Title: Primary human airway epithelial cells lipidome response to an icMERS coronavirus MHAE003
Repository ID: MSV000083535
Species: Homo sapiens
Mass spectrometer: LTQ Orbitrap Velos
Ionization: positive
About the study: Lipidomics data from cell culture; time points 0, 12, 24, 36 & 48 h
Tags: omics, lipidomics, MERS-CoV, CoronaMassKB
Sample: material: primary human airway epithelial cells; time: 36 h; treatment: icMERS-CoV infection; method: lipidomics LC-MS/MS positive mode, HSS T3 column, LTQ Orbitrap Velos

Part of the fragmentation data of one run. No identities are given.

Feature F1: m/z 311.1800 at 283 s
strong (>30%): 293.3431
medium (5-30%): 137.0917 138.1536 181.2346 251.2987 275.3225
weak (<5%): 135.1600 198.0649 257.2091 266.2206

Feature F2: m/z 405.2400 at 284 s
strong (>30%): 342.3484 387.4448 388.3647
medium (5-30%): 123.1600 197.2195 271.2200 341.2943 345.3835 347.3789 360.4270

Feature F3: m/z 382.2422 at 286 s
strong (>30%): 364.3782 365.4236
medium (5-30%): 138.1242 319.3800 322.3836 324.3431 327.3308 336.4122 337.4167 346.8155

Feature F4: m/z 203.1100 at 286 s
strong (>30%): 159.1938 175.1842
medium (5-30%): 129.1192 143.0415 159.9542 162.1975
weak (<5%): 156.1263

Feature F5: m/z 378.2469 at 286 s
strong (>30%): 315.2745 333.2858 343.3556 360.3156 361.3024
medium (5-30%): 155.1174 167.1664 185.1401 227.2876 255.2401

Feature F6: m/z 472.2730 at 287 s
strong (>30%): 403.3099 454.3912 455.3817
medium (5-30%): 339.2718 384.3297 398.3949 412.4542 437.3417 440.4806 453.3700

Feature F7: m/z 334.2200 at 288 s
strong (>30%): 97.1040 115.1277 169.1360 243.0757 271.2247 289.1283 299.2887 316.3347 317.3391
medium (5-30%): 123.1158

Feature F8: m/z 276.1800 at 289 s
strong (>30%): 259.2780
medium (5-30%): 241.3026 258.3154
weak (<5%): 131.1491 213.1872 218.2472 230.2466

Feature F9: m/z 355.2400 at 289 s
strong (>30%): 195.0986 241.1404 355.2444
medium (5-30%): 165.0882 277.1767 285.1669
weak (<5%): 209.1142 247.1660 309.2033

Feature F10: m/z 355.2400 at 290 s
strong (>30%): 195.2054 285.2847
medium (5-30%): 165.1940 277.3174 323.3603 337.3983
weak (<5%): 265.3055 295.3283 297.3051 338.3572

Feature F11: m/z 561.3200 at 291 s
strong (>30%): 253.2612 311.3233 369.3876 427.4150 429.4081 441.4647 487.4798
medium (5-30%): 195.1481 255.2800 553.0255

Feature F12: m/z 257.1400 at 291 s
strong (>30%): 99.1361 239.3002
medium (5-30%): 123.1476 130.1214 167.1364 168.0739 169.1666 198.1132 199.2363
weak (<5%): 141.0995
